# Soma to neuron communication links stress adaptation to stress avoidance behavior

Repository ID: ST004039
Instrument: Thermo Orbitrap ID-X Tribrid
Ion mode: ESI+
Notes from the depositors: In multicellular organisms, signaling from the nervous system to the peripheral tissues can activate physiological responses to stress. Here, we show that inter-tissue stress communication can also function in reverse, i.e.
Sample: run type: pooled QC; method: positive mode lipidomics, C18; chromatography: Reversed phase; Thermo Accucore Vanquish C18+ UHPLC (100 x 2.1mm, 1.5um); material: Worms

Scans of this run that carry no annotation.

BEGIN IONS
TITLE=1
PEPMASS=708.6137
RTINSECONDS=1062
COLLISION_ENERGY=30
109.985 12
466.347 12
495.267 95
522.630 10
533.027 12
551.329 100
607.392 75
663.453 38
END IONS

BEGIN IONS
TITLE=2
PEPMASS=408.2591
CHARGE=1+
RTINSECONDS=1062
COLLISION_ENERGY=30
69.430 65
89.060 100
93.070 70
253.768 58
END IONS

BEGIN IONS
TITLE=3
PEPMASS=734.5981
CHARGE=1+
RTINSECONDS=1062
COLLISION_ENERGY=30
87.099 4
360.280 4
375.853 4
593.586 7
674.579 10
734.598 100
END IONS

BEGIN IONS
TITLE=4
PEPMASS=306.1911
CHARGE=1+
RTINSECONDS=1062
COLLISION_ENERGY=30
59.429 94
94.776 100
104.965 95
113.907 100
235.560 98
END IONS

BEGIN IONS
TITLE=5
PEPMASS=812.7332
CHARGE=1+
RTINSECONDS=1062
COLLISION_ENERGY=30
102.127 72
120.967 10
164.009 14
184.073 9
238.253 20
239.258 17
250.253 100
251.256 99
252.260 24
326.656 9
631.626 17
632.625 43
634.647 13
650.639 15
END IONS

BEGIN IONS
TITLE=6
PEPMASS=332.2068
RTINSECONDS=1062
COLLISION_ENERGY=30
88.112 100
233.151 55
271.724 53
271.957 55
276.262 63
END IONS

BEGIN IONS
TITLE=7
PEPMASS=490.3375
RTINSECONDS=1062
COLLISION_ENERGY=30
54.430 22
54.673 22
59.060 47
88.112 100
130.238 24
243.556 21
END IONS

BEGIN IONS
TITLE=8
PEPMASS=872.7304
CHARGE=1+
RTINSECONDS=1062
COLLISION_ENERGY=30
114.416 84
133.587 84
509.000 100
641.345 86
740.336 91
END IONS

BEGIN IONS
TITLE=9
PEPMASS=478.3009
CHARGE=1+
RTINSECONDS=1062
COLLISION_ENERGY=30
59.061 4
88.112 100
102.128 4
125.945 3
154.053 3
323.329 3
END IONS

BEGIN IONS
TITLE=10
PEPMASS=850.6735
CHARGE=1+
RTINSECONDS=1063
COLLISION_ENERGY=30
184.073 3
334.203 1
636.515 1
850.673 100
END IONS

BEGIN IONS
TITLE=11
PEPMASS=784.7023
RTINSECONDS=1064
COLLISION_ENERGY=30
148.120 38
172.060 61
184.073 100
269.810 44
378.441 43
540.234 43
END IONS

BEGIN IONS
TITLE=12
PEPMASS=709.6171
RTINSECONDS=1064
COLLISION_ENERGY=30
102.127 100
443.385 11
496.272 13
552.334 37
608.396 19
END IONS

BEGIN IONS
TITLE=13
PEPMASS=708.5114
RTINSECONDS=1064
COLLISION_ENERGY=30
204.787 14
375.294 14
495.263 100
551.325 77
607.392 80
663.457 37
END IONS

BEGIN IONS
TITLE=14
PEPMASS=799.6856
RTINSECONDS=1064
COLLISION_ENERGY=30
88.112 100
184.073 60
250.253 86
251.255 31
770.406 24
777.228 19
END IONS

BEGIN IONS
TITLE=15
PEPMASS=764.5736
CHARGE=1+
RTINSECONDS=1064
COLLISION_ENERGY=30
83.933 6
102.127 100
204.772 5
377.176 6
END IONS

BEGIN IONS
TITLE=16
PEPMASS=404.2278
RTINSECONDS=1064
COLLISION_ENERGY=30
88.112 100
109.148 23
295.731 20
349.135 24
END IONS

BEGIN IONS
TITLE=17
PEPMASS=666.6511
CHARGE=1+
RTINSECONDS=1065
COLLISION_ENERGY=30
250.254 100
381.301 76
423.068 30
END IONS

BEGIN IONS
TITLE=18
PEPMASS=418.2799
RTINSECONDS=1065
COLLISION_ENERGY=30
85.007 24
88.112 100
123.080 27
175.251 27
230.731 24
END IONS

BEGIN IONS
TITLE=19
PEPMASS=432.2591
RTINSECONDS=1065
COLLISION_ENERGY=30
70.668 13
88.112 100
198.725 12
END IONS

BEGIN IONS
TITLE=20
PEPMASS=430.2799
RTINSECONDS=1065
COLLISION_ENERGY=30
50.754 33
68.995 36
80.639 36
81.637 39
88.112 100
112.606 36
296.176 39
END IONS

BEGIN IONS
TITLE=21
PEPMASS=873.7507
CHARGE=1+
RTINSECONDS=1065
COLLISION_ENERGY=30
117.919 90
250.253 100
502.372 90
581.867 100
694.469 97
END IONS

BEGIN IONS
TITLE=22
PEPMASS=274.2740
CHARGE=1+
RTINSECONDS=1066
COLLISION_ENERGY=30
84.047 16
149.146 15
193.124 17
269.890 14
270.208 15
274.274 100
END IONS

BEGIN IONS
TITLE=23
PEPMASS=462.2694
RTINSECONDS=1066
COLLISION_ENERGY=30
59.729 24
63.481 29
67.575 27
70.545 29
88.112 100
102.128 93
206.584 23
END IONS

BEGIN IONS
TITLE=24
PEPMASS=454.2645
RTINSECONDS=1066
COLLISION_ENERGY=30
58.650 86
60.461 88
71.134 90
108.396 81
108.796 100
119.393 75
161.857 89
426.736 85
END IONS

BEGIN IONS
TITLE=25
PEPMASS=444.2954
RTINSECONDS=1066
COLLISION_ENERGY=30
87.044 33
88.112 100
102.128 36
215.044 31
215.072 29
226.835 29
END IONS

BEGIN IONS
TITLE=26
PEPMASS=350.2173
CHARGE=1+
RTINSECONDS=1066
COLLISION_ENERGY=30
50.278 89
63.895 89
64.050 100
64.525 87
81.719 88
89.219 98
161.316 91
219.379 87
278.487 95
300.588 91
END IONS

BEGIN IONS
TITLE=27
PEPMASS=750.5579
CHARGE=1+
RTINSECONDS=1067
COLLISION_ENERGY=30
88.112 100
98.195 3
102.823 4
END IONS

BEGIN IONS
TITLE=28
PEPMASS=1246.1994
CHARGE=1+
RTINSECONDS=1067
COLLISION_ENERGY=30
238.254 12
250.253 100
268.265 13
590.586 23
602.589 8
END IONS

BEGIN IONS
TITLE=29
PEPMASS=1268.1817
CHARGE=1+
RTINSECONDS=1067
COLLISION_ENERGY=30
630.579 100
630.714 4
631.580 14
660.590 88
661.593 11
828.659 3
END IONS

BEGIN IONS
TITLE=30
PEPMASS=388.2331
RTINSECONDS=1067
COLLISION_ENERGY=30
59.401 15
71.432 15
78.330 15
88.112 100
118.449 15
314.906 17
END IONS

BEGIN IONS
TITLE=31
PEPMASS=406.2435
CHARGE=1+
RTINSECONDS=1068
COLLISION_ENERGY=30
88.112 100
145.015 52
145.030 49
399.141 54
END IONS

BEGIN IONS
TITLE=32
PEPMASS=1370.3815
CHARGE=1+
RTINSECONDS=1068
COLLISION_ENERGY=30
149.046 21
221.087 13
223.064 13
225.043 18
267.000 29
281.052 34
285.008 49
286.010 22
287.008 15
299.062 33
300.063 23
301.058 13
341.018 33
343.016 15
355.069 100
356.071 46
357.068 31
359.031 43
360.029 24
361.027 19
429.091 17
809.682 11
END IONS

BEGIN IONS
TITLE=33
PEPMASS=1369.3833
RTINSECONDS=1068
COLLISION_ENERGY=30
149.045 25
219.250 8
221.086 10
223.064 11
225.042 17
239.096 8
266.999 19
281.051 32
282.053 8
285.010 37
299.062 36
300.064 12
341.016 51
355.069 100
356.073 42
359.027 59
359.965 7
360.030 21
371.099 11
429.091 23
430.092 9
END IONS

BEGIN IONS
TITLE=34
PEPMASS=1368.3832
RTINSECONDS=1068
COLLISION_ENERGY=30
149.045 14
209.269 7
221.085 9
225.041 12
249.315 7
266.998 15
281.052 29
285.010 34
299.063 31
341.018 29
355.070 100
356.069 8
359.028 48
429.090 19
572.924 7
END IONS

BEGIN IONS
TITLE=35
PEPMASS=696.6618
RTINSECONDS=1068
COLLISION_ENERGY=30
88.112 100
89.115 13
163.555 5
239.636 4
250.254 9
281.527 4
349.502 4
END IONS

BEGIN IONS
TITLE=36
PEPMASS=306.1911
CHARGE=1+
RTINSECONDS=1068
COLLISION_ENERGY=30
113.060 85
138.052 100
178.899 69
199.974 78
199.998 68
END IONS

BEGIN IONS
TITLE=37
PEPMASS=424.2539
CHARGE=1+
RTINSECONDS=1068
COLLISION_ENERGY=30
89.060 99
114.905 69
133.086 100
142.034 62
203.257 62
239.149 71
333.365 65
END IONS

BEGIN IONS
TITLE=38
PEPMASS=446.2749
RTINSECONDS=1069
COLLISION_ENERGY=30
57.880 18
88.112 100
102.128 35
149.718 17
157.516 18
187.520 15
END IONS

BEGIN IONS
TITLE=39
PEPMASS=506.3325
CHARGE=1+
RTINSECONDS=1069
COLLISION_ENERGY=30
54.606 19
55.852 19
59.585 21
75.347 22
86.200 19
88.112 100
101.925 19
170.924 20
END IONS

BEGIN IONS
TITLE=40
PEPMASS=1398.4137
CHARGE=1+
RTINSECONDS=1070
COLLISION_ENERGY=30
172.279 54
184.074 100
198.324 57
545.160 58
934.727 67
END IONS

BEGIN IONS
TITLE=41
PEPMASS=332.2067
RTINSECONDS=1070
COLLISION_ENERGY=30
57.994 57
88.112 100
283.212 54
322.278 57
END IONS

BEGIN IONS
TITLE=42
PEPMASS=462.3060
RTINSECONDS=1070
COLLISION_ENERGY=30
59.060 53
88.112 100
101.058 26
102.128 78
199.850 25
END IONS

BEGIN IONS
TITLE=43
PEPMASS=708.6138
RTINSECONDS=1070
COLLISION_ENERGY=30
82.874 10
495.269 65
551.329 100
552.332 21
607.389 67
663.456 24
END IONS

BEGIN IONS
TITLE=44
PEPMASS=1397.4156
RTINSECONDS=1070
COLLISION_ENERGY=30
184.073 100
308.785 77
432.219 90
482.757 85
1195.323 78
END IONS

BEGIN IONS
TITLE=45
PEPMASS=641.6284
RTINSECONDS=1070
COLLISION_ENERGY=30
88.112 57
91.118 27
250.252 53
251.257 43
268.263 41
383.315 71
599.897 30
623.617 100
END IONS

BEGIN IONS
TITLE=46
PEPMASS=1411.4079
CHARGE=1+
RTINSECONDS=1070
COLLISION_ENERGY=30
184.074 100
298.137 71
578.442 70
813.211 68
929.534 83
END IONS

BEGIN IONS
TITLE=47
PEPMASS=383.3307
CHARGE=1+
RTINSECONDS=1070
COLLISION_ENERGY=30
61.678 19
64.074 14
66.454 16
73.808 16
383.330 100
END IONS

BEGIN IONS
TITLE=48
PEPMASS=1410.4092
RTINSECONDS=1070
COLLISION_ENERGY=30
184.074 100
395.191 73
1045.920 80
1194.351 87
END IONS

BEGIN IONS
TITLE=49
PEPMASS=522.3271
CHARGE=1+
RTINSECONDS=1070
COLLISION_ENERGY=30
86.623 35
88.112 100
97.663 40
120.410 37
125.170 37
160.686 35
255.721 37
278.399 39
END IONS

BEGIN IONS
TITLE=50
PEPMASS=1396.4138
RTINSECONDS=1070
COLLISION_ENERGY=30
163.156 94
184.074 93
320.073 88
858.322 87
937.721 87
1283.786 100
END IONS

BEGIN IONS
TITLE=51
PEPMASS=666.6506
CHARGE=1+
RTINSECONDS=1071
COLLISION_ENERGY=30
79.852 100
128.731 81
239.461 76
519.037 97
536.650 88
END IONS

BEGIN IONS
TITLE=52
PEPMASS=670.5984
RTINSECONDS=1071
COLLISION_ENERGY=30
81.070 2
83.085 2
86.060 2
90.055 3
95.085 3
97.101 3
121.101 2
135.117 2
238.253 8
250.253 37
251.236 14
256.263 4
268.263 89
269.268 2
286.274 38
304.284 5
384.384 7
616.602 6
634.613 29
635.617 3
652.623 100
653.627 8
END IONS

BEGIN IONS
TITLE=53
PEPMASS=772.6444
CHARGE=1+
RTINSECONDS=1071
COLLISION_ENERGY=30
102.127 83
184.074 100
283.867 32
560.727 33
END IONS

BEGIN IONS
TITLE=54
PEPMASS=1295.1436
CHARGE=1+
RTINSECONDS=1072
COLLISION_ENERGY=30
136.935 50
275.341 49
319.140 46
660.594 100
969.511 65
END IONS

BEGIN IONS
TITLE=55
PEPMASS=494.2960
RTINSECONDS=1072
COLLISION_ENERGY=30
57.070 57
97.101 100
102.128 89
388.882 53
END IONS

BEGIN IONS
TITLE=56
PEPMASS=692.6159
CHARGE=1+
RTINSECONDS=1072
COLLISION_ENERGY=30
76.958 6
692.616 100
END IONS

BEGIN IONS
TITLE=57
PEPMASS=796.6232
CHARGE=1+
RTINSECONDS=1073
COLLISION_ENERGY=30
93.998 25
95.086 55
107.086 43
109.101 69
119.086 36
121.101 67
123.117 71
135.117 40
149.133 91
150.012 25
163.149 42
184.074 50
196.061 100
230.869 25
287.733 28
331.668 30
614.346 28
796.622 60
END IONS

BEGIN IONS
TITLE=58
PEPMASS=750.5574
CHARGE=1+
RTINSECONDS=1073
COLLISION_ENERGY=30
88.112 100
594.226 3
612.163 3
END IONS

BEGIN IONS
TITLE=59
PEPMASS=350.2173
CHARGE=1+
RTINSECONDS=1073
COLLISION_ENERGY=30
53.377 87
75.143 94
113.363 91
117.926 91
133.102 100
235.533 86
END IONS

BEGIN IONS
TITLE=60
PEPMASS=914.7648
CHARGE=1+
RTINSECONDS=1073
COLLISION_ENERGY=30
213.045 98
233.198 92
276.816 100
438.211 89
END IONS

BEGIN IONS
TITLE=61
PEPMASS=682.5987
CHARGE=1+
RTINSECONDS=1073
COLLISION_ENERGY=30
174.037 82
192.004 78
359.035 79
386.814 88
392.204 100
END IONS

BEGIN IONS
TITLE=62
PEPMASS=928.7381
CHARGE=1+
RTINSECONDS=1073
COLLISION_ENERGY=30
123.998 87
353.344 91
647.230 100
704.298 83
END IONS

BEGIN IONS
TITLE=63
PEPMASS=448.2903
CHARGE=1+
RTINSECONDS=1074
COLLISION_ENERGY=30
59.060 19
88.112 100
93.992 13
129.657 13
182.642 13
END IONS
